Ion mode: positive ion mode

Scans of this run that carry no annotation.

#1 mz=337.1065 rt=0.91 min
strong (>30%): 337.1066
medium (5-30%): 109.0649 185.0744 188.9667 195.0485 204.0219 227.0605 230.1251 235.1336 237.1107 246.9235 292.0197 316.1859
weak (<5%): 87.0428 275.0137 289.8810

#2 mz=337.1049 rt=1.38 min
strong (>30%): 337.1080
medium (5-30%): 81.0727 123.0421 161.1318 201.9624 207.0996 207.1466 211.9832 254.0046 255.0660 263.1631 263.9437 281.0921 286.1291 290.1860 296.9995 320.0287
weak (<5%): 277.1202 315.0902 333.3296

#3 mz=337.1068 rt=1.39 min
strong (>30%): 337.1050
medium (5-30%): 98.9763 193.1062 217.0468 219.0151 246.9177 250.9403 253.1402 275.1511 312.0776 335.2403
weak (<5%): 134.0471

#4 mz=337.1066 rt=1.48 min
strong (>30%): 337.1068
medium (5-30%): 149.1324 165.0584 216.9976 218.9957 225.0779 234.9388 246.9707 248.8488 273.0215 276.0940 278.1082 279.1109 291.1261 328.1131

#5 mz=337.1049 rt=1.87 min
strong (>30%): 337.1058
medium (5-30%): 80.9466 111.0428 148.1201 279.1568 283.0801 286.9789 293.9628 315.9990 319.1484
weak (<5%): 251.0707 328.9466 331.7848 335.1800 335.2109

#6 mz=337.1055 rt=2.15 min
strong (>30%): 337.1028
medium (5-30%): 283.0352 307.1314 331.2149 335.2074
weak (<5%): 111.0382 153.0449 170.0778 172.0415 179.1063 183.1111 202.0581 253.1879 259.1068 262.1060 276.1334 280.1324 284.0526 308.0742 313.0907 318.1384 319.3696 321.2839 327.2242 328.6641 329.2057 335.1316 335.2346

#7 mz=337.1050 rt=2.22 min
strong (>30%): 337.1100
medium (5-30%): 84.0741 137.0486 181.1054 194.0811 225.0763 243.0235 266.0440 288.1980 294.0100 316.6737 318.2081 319.0890 321.1435 329.1393
weak (<5%): 146.0542 182.0829 222.0914 241.1012 267.0214 274.1173 299.0638 309.1368 319.2981 335.2367

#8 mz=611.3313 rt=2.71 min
strong (>30%): 611.3322
medium (5-30%): 89.0591 133.0870 166.0865 177.1076 344.1730 345.1874 385.1134 411.1957 470.2690 487.2679 608.3145 608.8085 609.3306
weak (<5%): 137.0624 160.0818 164.0779 182.0745 187.0961 243.1283 279.1006 287.1493 346.1811 349.1812 393.2054 486.2619 608.2393 608.8606

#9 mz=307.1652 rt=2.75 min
strong (>30%): 289.1566 307.1614
medium (5-30%): 97.0650 120.0794 122.0574 123.0713 138.0900 150.0603 152.0662 164.0591 166.0905 168.0674 172.0755 173.0041 176.0767 180.1022 192.1137 203.1326 216.1459 226.0813 226.1019 230.1177 261.1684 272.1359 273.1327 274.1337 290.1437 291.1396

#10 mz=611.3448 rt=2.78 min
strong (>30%): 285.1631 301.1523 344.1758 468.2469 469.2517 593.3362 611.3489
medium (5-30%): 126.0931 178.0840 180.1073 203.0708 210.1209 211.1239 225.1353 238.1133 253.0969 257.1414 269.1300 284.1516 287.1415 343.1698 345.1682 370.1452 466.2418 467.2411 594.3380 609.2244 609.3050

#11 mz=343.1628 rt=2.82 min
strong (>30%): 86.0988 95.0874 105.0324 113.0571 136.0395 138.0813 165.0969 197.0623 198.0535 201.0825 206.0222 209.0843 224.1241 230.0098 254.1468 258.1277 269.1306 279.0896 297.1132 303.1704 318.6603 326.1682 341.1347
medium (5-30%): 277.0745

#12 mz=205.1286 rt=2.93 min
strong (>30%): 205.1286
medium (5-30%): 81.0704 103.0202 105.0379 114.0909 123.0551 123.0788 127.0928 157.0043 171.1053 181.9931 187.0556

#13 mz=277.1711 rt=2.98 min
strong (>30%): 277.1728
medium (5-30%): 91.0542 92.0585 95.0467 178.1659 216.0402 258.1959 264.0229
weak (<5%): 137.0891 158.9956 175.1211 195.1410 237.1213

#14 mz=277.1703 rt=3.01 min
strong (>30%): 277.1685
medium (5-30%): 86.0945 91.0535
weak (<5%): 85.0109 86.0803 93.0899 95.0772 105.0715 113.9832 131.0475 141.0642 149.0594 162.1056 165.0311 177.1294 189.0704 215.0509 233.1281 248.1184 253.0434 260.1544 267.1508

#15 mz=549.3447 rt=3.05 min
strong (>30%): 299.1741 300.1851 549.3474
medium (5-30%): 126.0917 164.0737 195.0916 196.0945 197.1011 211.1231 225.1384 239.1541 271.1431 284.1536 285.1635 301.1846 302.1914 424.2644 425.2754
weak (<5%): 128.0713 189.0853 212.1352 226.1516 240.1761 241.1665 286.1697 352.2398 426.2772 547.3304

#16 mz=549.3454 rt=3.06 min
strong (>30%): 299.1760 300.1819 549.3445
medium (5-30%): 122.0937 123.0974 136.0740 140.0696 195.0892 196.0949 197.1145 224.1322 225.1369 226.1417 227.1542 240.1568 241.1658 242.1686 271.1494 285.1588 301.1857 405.2222 424.2654 425.2675 547.3272
weak (<5%): 135.0813 145.0754 308.0749 406.2483

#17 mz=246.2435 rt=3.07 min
strong (>30%): 246.2463
medium (5-30%): 84.9576 88.0743 106.0871 173.0184 176.0176
weak (<5%): 102.0905 143.9938 154.9831 184.0112 228.2344

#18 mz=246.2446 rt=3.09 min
strong (>30%): 246.2449
medium (5-30%): 106.0837 130.0685 151.1092 179.1091 181.1742 186.2071 202.2235 203.2190 218.0215 227.1867 233.1317
weak (<5%): 100.9832 210.1358 226.2611

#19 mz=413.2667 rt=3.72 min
strong (>30%): 413.2703
medium (5-30%): 147.1189 182.1069 187.1476 200.1189 207.0641 215.1065 217.0449 283.2001 317.3408 331.2202 371.1541 397.3069 411.3071
weak (<5%): 411.2379

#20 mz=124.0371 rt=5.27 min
strong (>30%): 124.0374
medium (5-30%): 88.0231 118.0099

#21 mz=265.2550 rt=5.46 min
strong (>30%): 265.2535
medium (5-30%): 95.0862 97.0996 121.1000 125.1318 135.1173 139.1024 177.1546 179.1814 202.8997 233.0518 241.0515 247.2413

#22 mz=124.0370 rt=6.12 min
strong (>30%): 100.0235

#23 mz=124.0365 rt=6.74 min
strong (>30%): 124.0396
medium (5-30%): 116.9726

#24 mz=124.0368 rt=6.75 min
strong (>30%): 124.0368 124.0867
medium (5-30%): 123.0808 123.1166

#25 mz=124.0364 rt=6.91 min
strong (>30%): 124.0372
medium (5-30%): 79.0544 100.9426

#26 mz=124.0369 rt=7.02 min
strong (>30%): 124.0382
medium (5-30%): 106.0694 107.0612

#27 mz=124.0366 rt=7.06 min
strong (>30%): 124.0383
medium (5-30%): 83.0611 115.9585

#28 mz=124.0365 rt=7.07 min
strong (>30%): 83.0611 124.0359

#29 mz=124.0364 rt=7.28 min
strong (>30%): 124.0360
medium (5-30%): 102.9426

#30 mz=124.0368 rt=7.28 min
strong (>30%): 124.0860
medium (5-30%): 123.0705 123.0913 124.0341

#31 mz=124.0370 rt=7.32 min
strong (>30%): 124.0365
medium (5-30%): 83.0622

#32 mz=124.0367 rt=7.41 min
strong (>30%): 98.0349 124.0371

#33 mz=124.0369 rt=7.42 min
strong (>30%): 124.0861
medium (5-30%): 123.0778 123.1005 124.0425

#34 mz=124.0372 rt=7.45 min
strong (>30%): 124.0378
medium (5-30%): 108.0443

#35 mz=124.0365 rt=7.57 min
strong (>30%): 124.0390
medium (5-30%): 81.0629 83.0562 97.9926

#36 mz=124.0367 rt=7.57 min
strong (>30%): 124.0887
medium (5-30%): 123.0525 123.0870 124.0342

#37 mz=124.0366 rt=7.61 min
strong (>30%): 124.0372
medium (5-30%): 97.0413

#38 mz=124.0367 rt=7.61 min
strong (>30%): 124.0869
medium (5-30%): 123.9658 124.0363
weak (<5%): 124.1293

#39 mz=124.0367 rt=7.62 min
strong (>30%): 124.0370
medium (5-30%): 114.9789

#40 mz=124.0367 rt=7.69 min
strong (>30%): 124.0866
medium (5-30%): 124.0377
weak (<5%): 123.0918 123.1175 123.8638

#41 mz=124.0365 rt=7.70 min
strong (>30%): 124.0383 124.0872
medium (5-30%): 123.0906

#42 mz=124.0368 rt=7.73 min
strong (>30%): 124.0376
medium (5-30%): 83.0579

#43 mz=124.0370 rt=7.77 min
strong (>30%): 124.0880
medium (5-30%): 123.0880 124.0377
weak (<5%): 123.3523

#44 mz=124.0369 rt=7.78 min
strong (>30%): 83.0643 124.0385

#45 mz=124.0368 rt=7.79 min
strong (>30%): 80.0559

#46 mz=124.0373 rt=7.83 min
strong (>30%): 124.0374
medium (5-30%): 95.0882

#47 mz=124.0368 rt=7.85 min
strong (>30%): 124.0862
medium (5-30%): 123.0821 124.0370

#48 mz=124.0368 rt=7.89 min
strong (>30%): 124.0855
medium (5-30%): 123.0832 123.1062 124.0364

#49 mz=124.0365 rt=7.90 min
strong (>30%): 124.0394
medium (5-30%): 112.0400

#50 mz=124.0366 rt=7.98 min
strong (>30%): 124.0379
medium (5-30%): 113.9737

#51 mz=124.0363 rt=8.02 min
strong (>30%): 124.0348 124.0870
medium (5-30%): 123.0638 123.0928 123.9647
